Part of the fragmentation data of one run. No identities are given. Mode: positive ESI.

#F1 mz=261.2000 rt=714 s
#M/Z  RA
243.2588  100
233.1871  47
149.1376  31
205.1958  19
187.2021  12
139.0871  12
191.1689  11
217.2033  10
219.1965  10
215.2092  9
123.0215  8
135.1440  7
201.1847  6
204.1932  6
175.1758  5
163.1739  5
121.1243  4
159.1934  4

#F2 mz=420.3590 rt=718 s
#M/Z  RA
402.4006  100
333.3732  42
281.2956  28
403.4086  21
334.3724  20
364.4474  16
308.3596  15
375.4323  13
362.4391  13
374.3783  9
388.4676  9
319.3602  8
357.3562  5
292.3454  4
280.0183  4
335.2734  4
347.4294  4
385.4630  4

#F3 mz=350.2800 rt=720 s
#M/Z  RA
333.3935  100
184.1575  29
305.2692  17
304.3784  16
149.1767  10
140.0710  9
318.3390  9
314.1996  8
276.3443  6
308.3595  5
265.3198  5
248.2904  4
220.2057  3
287.3207  3
228.0240  3
210.2325  3
198.2440  3
286.2586  3

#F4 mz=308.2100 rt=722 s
#M/Z  RA
207.2422  100
224.2451  59
251.8184  26
250.2463  24
225.1837  22
125.1196  11
261.2961  10
147.1512  10
295.1049  10
263.2011  10
133.1255  8
184.2161  8
208.0022  7
236.1403  7
215.2087  6
124.1331  6
119.0260  6

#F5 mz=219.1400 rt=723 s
#M/Z  RA
201.2328  100
149.0845  65
177.1621  31
135.1266  27
123.0967  17
145.1347  17
161.2071  13
121.1534  11
159.0942  8
137.1837  7
178.1096  6
189.1148  3
119.1276  3
136.1372  2
161.9294  2
150.0953  2
151.1227  1
190.1062  1

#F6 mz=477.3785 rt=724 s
#M/Z  RA
477.3783  100
365.2537  91
323.2555  47
211.1300  45
102.1279  21
140.1070  9
305.2451  8
405.3336  4
98.0966  4
293.2083  4
193.1197  3
364.2826  3
156.1383  2
140.1432  2
191.1066  2
251.1615  2
237.1457  2
153.0884  2

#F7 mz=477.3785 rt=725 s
#M/Z  RA
365.3802  100
323.3685  21
459.4646  18
460.4273  10
390.3996  7
366.3059  4
211.1245  4
376.3486  4
374.4189  4
419.4509  4
375.3671  4
421.3819  3
417.4966  3
445.4915  3
401.4283  3
458.4951  3
442.3986  3
432.4299  2

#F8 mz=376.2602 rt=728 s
#M/Z  RA
358.3951  100
293.2841  44
230.7480  25
302.2603  18
315.3033  13
359.3456  12
316.2695  12
357.3584  10
348.3305  9
320.3856  8
331.3589  7
318.3757  5
294.0406  5
292.2243  5
209.2454  4
334.7190  4

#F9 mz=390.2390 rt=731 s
#M/Z  RA
306.2903  100
307.2749  19
223.1859  4
372.4160  3

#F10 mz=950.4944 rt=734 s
#M/Z  RA
687.5363  100
873.6589  67
487.3708  50
501.3915  30
301.2029  30
673.5083  27
815.6293  20
287.2021  13
933.7905  5
932.7516  4
801.6509  3
315.2389  3
629.5939  3
615.5974  2
473.4386  2
915.5991  2
241.2219  2
515.4543  2

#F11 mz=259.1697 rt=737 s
#M/Z  RA
203.1206  100
149.1611  92
217.2688  44
199.2181  32
137.1427  29
201.2337  20
240.7256  18
175.1295  16
242.2325  8
135.1443  7
223.2525  4
200.2215  4
214.0789  4
138.1677  3
105.1125  3
173.1062  2
197.1052  2
189.9554  2

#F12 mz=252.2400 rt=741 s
#M/Z  RA
153.1996  100
138.1806  94
140.1633  51
196.1637  10
154.1924  9
140.9172  5
139.0317  4
210.1741  3
156.0152  3
236.1852  3
211.1718  2
124.1590  2
205.2319  1
123.1658  1

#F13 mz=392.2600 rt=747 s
#M/Z  RA
308.1978  100
374.2437  52
307.1847  34
306.1816  11
290.1830  6
289.1783  3
207.1125  3
364.2678  1

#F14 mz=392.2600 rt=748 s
#M/Z  RA
374.4136  100
307.3570  24
308.3606  24
375.0804  9
289.3314  9
306.3620  7
290.3633  5
309.3752  2

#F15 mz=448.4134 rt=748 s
#M/Z  RA
336.3911  100
309.3831  44
140.1269  43
390.3036  26
430.4307  13
420.4618  12
431.4237  7
392.3801  7
337.1768  5
140.8209  4
346.3930  3
403.4147  3
388.3708  2
432.2902  2
385.4415  2
412.4833  2
416.4912  1
310.2269  1

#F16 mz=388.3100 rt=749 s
#M/Z  RA
371.4468  100
370.4449  13
343.2769  11
325.3777  11
300.3390  5
373.4207  5
332.2792  3
163.1268  3
353.3750  2
304.2765  2
297.3511  1
330.3669  1
328.3002  1

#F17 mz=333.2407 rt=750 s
#M/Z  RA
315.2946  100
273.2496  28
255.2090  11
297.3491  9
245.1200  7
211.1729  7
277.2350  6
316.2068  6
205.1831  6
259.2049  5
263.3047  5
287.2862  5
195.2021  4
203.1551  3
291.3308  3
193.2136  3
265.2552  3
237.1718  2

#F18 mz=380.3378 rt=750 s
#M/Z  RA
363.4222  100
362.3906  62
348.3643  10
324.3998  7
334.3954  6
335.3678  6
320.3853  5
364.1754  3
323.7047  3
336.3961  3
321.4005  3
305.3043  3
247.1089  3
258.2792  3
325.0068  2
338.3786  2
241.2904  2
254.2731  2

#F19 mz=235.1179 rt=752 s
#M/Z  RA
217.2606  100
179.0492  17
177.1917  10
189.2237  9
165.1805  8
137.1653  8
179.8822  7
218.1031  6
192.8652  5
162.9561  4
193.8224  4
117.1565  2
95.1168  2
203.2616  1

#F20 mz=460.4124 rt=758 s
#M/Z  RA
348.4206  100
321.3842  30
404.3888  18
140.1745  8
349.3132  5
403.4197  4
442.4206  3
443.4265  3
322.0801  2
380.4638  2
405.2218  2
388.4666  1
415.1581  1

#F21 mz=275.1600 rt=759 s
#M/Z  RA
257.2893  100
219.1901  47
229.2087  21
149.1336  19
191.2123  15
233.1840  15
247.2549  14
217.2206  14
201.2399  11
177.1920  10
205.1891  10
258.1289  10
135.1157  9
215.1770  9
153.1138  8
203.2610  7
239.3026  7
187.1849  6

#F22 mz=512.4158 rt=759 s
#M/Z  RA
133.0861  100
428.2548  33
137.0598  33
177.1122  28
109.0286  23
376.2601  11
327.2016  9
117.0912  8
257.2474  7
344.1977  5
111.1170  4
97.1013  4
495.3909  4
221.1381  3
239.1497  3
169.1949  3
375.2515  3
99.1169  3

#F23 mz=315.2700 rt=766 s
#M/Z  RA
297.2817  100
138.1056  77
270.7661  52
250.8837  51
278.7280  41
259.2206  40
299.0945  36
287.3346  31
257.2147  28
231.2448  23
298.2488  21
269.2712  20
74.0554  20
245.2473  18
149.0517  16
273.2093  14
193.2225  13
237.8457  11

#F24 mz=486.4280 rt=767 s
#M/Z  RA
486.4276  100
140.1435  21
469.1859  14
383.1128  12
374.3035  8
347.2920  7
149.0233  6
235.0963  5
373.3076  3
217.0860  2
199.0751  1
303.1583  1
133.0862  1
401.1208  1
253.1096  1

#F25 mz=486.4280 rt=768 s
#M/Z  RA
469.3239  100
374.4429  34
347.4139  8
468.4241  7
430.8634  4
373.4415  4
470.3474  3
140.0967  3
441.4604  3
423.4678  2
426.2895  2
348.4258  2

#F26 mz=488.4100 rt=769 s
#M/Z  RA
488.4061  100
140.1434  24
376.2811  8
300.2777  4
460.4121  3
334.2717  2
141.1469  2
375.2809  2
348.2886  1
222.1460  1
300.7788  1
374.3040  1
349.2677  1
486.4274  1
375.3192  1
461.4135  1

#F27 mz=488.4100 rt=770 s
#M/Z  RA
376.4543  100
471.4305  16
140.1767  13
470.4597  9
349.4322  8
377.4611  6
334.3913  5
443.4038  4
431.7253  3
425.3759  3
453.4541  2
452.4867  1
141.1788  1
430.5036  1
444.4977  1

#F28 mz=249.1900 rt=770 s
#M/Z  RA
135.0804  100
175.1117  82
178.0942  59
151.0753  57
193.1223  56
231.1751  54
179.1067  52
149.0961  47
109.1012  39
177.0910  23
163.1119  19
230.1623  19
177.1275  17
147.0803  15
165.0907  14
149.0596  14
189.1273  14
161.0959  11

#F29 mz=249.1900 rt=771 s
#M/Z  RA
231.2944  100
193.2004  25
230.2264  22
175.1882  21
177.2297  15
135.1184  14
149.1864  14
203.1953  12
232.1373  8
192.0733  6
221.2281  6
161.1974  5
151.1885  4
133.1061  3
213.2489  3
119.0895  2
203.8017  2
153.1887  2

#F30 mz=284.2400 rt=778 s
#M/Z  RA
266.3289  100
267.3212  67
154.2012  10
141.1341  8
257.1680  7
140.1369  6
181.2216  5
111.1272  5
166.1908  5
202.2216  5
151.1369  3
114.1326  2
197.2123  2
173.1960  2
127.1329  2

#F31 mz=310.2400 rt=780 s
#M/Z  RA
292.3265  100
293.1987  28
123.0741  8
197.2532  6
250.2906  4
190.1446  4
166.9891  4
158.2057  4
150.1008  4
189.1065  3
238.2426  3
199.2162  3
198.2259  3
223.1207  2
294.2818  2
169.1585  2
132.0431  2
136.1327  2

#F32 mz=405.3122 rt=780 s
#M/Z  RA
170.2228  100
387.4514  50
349.2779  17
386.4604  10
347.4114  8
331.3280  7
155.1537  6
388.3755  6
247.2217  5
332.3992  5
369.4504  4
330.3751  4
321.3430  4
359.3424  4
373.3966  4
348.3974  4
151.0918  4
360.3964  3

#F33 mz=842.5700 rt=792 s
#M/Z  RA
133.0860  100
277.2165  46
233.1900  39
278.2196  39
234.1934  26
134.0893  24
177.1120  21
121.0649  18
165.0910  18
147.0805  16
279.2228  15
90.0632  12
131.0703  11
235.1964  10
227.2007  10
178.1157  7
148.0836  7
122.0682  6

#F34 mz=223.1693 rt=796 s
#M/Z  RA
165.1915  100
187.2187  56
139.1829  39
149.1809  35
123.1189  34
206.1435  31
181.2184  17
127.1367  16
137.1512  15
107.1123  11
207.2270  10
188.0796  5
152.1623  4
140.1826  3
141.0079  2
138.0648  2
93.0047  2
164.0732  2

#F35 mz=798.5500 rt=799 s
#M/Z  RA
133.0859  100
277.2163  43
278.2194  42
233.1899  37
234.1932  29
134.0893  28
121.0649  20
177.1119  19
147.0804  17
165.0909  17
279.2227  16
90.0632  14
131.0702  11
235.1967  10
178.1156  8
166.0943  7
148.0839  7
227.1999  7

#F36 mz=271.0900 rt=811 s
#M/Z  RA
225.2509  100
254.3149  64
215.2479  60
224.2729  38
123.1422  37
187.2319  20
227.2154  17
169.1837  16
197.2059  16
147.1248  15
195.2506  11
175.1732  11
237.1957  11
135.0012  10
110.1427  10
119.1237  9

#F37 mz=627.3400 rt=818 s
#M/Z  RA
515.5616  100
609.5872  39
488.5884  28
489.5226  26
472.5347  23
567.6337  18
487.5860  18
582.6643  16
569.6351  15
541.6133  13
610.7145  11
553.5996  11
514.6237  9
612.7607  9
526.8605  8
516.4682  8
570.8160  8
554.6589  8

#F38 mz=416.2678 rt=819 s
#M/Z  RA
398.4886  100
371.4216  62
313.3844  14
384.4267  13
345.3571  11
325.4019  9
355.3817  8
380.8801  8
372.3814  6
361.7660  6
295.3690  6
255.3149  5
314.3175  5
247.1085  4
383.3405  4
369.4102  4
331.3427  4
343.6856  4

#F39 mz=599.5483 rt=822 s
#M/Z  RA
486.6724  100
140.1803  35
581.6561  7
489.3039  7
541.4561  4
462.3756  3
567.5795  3

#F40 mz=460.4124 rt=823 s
#M/Z  RA
348.3893  100
404.3246  58
321.3849  36
403.3893  11
380.4424  10
140.1545  9
442.4734  9
443.3604  7
397.2572  5
349.2297  5
415.3453  4
376.4098  4
405.1341  2
425.4834  2
402.3952  2
235.2151  2
400.4901  2
209.2242  2

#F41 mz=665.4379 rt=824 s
#M/Z  RA
563.5488  100
647.6114  65
648.5975  30
581.5663  11
564.1989  5
479.4887  2
649.3032  1
535.4988  1
552.5792  1

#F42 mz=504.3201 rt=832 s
#M/Z  RA
486.5768  100
459.4710  66
448.3955  57
487.4785  33
424.5158  23
447.4887  23
446.4960  18
403.4538  16
469.4082  14
472.5599  11
391.4485  10
416.4188  10
334.8267  9
468.5117  9
300.3165  9
496.1372  8
485.5881  8
461.4515  7

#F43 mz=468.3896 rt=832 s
#M/Z  RA
184.0733  100
133.0860  93
177.1121  19
117.0911  6
97.1013  5
227.2006  5
111.1169  4
283.1753  4
195.1230  4
239.1487  3
151.0962  2
125.0000  2
285.2430  2
104.1072  2
227.0828  2
99.1169  2
169.1951  2
135.0807  2

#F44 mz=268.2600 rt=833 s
#M/Z  RA
207.9770  100
164.0175  72
151.1511  70
166.1201  48
115.1162  46
169.2108  43
147.1480  43
139.1814  40
122.1127  39
144.9429  33
253.0779  27

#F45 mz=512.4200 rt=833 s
#M/Z  RA
133.0860  100
177.1120  35
227.2005  23
327.2015  20
495.3889  17
257.2474  13
301.2737  8
117.0910  7
221.1384  6
283.1755  5
97.1013  5
111.1170  5
169.1949  4
99.1169  4
239.1488  4
213.2212  3
113.1326  3
451.3607  3

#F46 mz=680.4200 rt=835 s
#M/Z  RA
671.5579  100
672.3220  28
663.6239  18
608.4656  14
662.5331  10
609.1610  4
649.7546  4
579.7073  4
375.1695  3
353.2905  3
627.7567  3
331.7057  3
567.6047  3
622.5607  3
617.5579  3
646.7811  3
398.4242  2
376.1294  2

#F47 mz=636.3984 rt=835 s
#M/Z  RA
524.3425  100
370.2185  12
482.3436  11
133.0859  9
619.1823  4
165.0898  4
103.0384  4
536.1730  3
576.1890  3
177.1107  3
134.0898  3
565.7917  3
610.5497  3
203.0112  3

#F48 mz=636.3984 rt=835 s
#M/Z  RA
524.6237  100
619.6569  34
627.7874  33
618.7529  19
523.5789  12
601.6724  4
604.6209  3
508.6748  3
578.6432  3
628.6947  3
591.6328  3
590.4760  3
618.0095  3
480.6732  2
481.4795  2
548.2325  2
564.0095  2
577.6745  2

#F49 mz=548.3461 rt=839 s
#M/Z  RA
530.5567  100
436.5059  63
503.5272  55
435.5233  55
531.5846  50
227.2532  30
488.4830  27
393.4565  25
485.3285  22
490.5196  20
516.5953  18
520.5539  17
504.6701  17
540.1050  16
513.5527  14
500.6567  14
418.4484  13
529.5963  13

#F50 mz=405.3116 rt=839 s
#M/Z  RA
170.1585  100
169.1693  43
387.3565  17
292.2787  11
187.1617  8
170.9156  5
155.1707  4
359.4105  4
219.1759  4
279.2818  3
388.3730  3
349.3047  3
386.4672  2
235.0829  2
347.4211  2
369.4460  2
377.3733  2
330.3560  1

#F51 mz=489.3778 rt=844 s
#M/Z  RA
377.4466  100
471.4852  32
433.1924  12
474.5656  8
472.4342  6
417.4868  5
378.4283  4
429.4917  3
415.4427  3
223.2264  3
431.4761  2
470.5315  2
453.4678  1
336.3010  1
444.5274  1
480.9535  1
413.6935  1
337.0214  1

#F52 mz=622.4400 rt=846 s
#M/Z  RA
133.0859  100
278.2195  58
277.2166  39
134.0892  36
279.2226  33
233.1901  29
121.0648  24
234.1931  24
165.0909  23
177.1118  20
90.0632  18
147.0803  13
166.0940  12
235.1963  11
178.1151  11
122.0682  11
209.1179  9
605.4200  9

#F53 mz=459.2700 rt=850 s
#M/Z  RA
403.2034  100
459.2657  17
347.1410  14
216.1382  1

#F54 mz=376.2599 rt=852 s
#M/Z  RA
358.4441  100
293.3661  40
302.3727  23
359.3499  12
360.1832  6
316.6768  5
361.4315  5
294.0031  5
254.1863  4
265.3180  4

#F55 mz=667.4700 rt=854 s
#M/Z  RA
133.0859  100
227.2001  80
234.1932  52
134.0893  39
278.2198  39
121.0648  32
233.1902  32
279.2224  30
277.2171  27
90.0630  27
228.2037  25
147.0803  23
235.1957  21
122.0681  20
520.3513  15
280.2236  14
165.0901  14
91.0636  14

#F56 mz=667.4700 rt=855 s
#M/Z  RA
650.6554  100
649.7386  29
658.7560  14
649.0729  3
604.4919  3
538.5396  2
651.6145  2
607.6091  2
537.5475  2
562.6727  1
606.6719  1
555.6336  1
554.7137  1
609.6587  1
614.9951  1

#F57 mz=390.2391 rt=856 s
#M/Z  RA
306.3796  100
307.3797  22
362.4271  5
223.2483  3

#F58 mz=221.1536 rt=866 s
#M/Z  RA
203.2424  100
151.1071  21
137.1546  16
163.2026  15
99.0895  10
161.2017  9
203.9489  9
179.1817  8
138.1226  7
135.1342  7
166.0248  4
151.8044  4
124.1181  3
139.0564  3
135.8536  2
191.1899  2
105.1265  1

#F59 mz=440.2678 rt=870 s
#M/Z  RA
423.3697  100
311.0988  11
395.3784  6
421.3869  5
198.9832  4
405.4048  3
227.2690  2
424.2726  2
380.3470  2
328.3636  1
239.0374  1
404.4694  1
365.4284  1
394.3853  1
408.4425  1

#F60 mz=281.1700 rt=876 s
#M/Z  RA
207.1326  100
206.1923  48
263.3148  34
205.1521  25
151.1097  9
150.1435  8
149.1411  8
264.2440  8
221.2224  3
207.9142  3
109.1277  2
197.1883  1
182.2253  1
141.1471  1

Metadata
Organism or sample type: Homo sapiens
Instrument: LTQ Orbitrap Velos
Sample: material: primary human airway epithelial cells; treatment: icMERS-CoV infection; time: 12 h; method: lipidomics LC-MS/MS positive mode, HSS T3 column, LTQ Orbitrap Velos
Dataset: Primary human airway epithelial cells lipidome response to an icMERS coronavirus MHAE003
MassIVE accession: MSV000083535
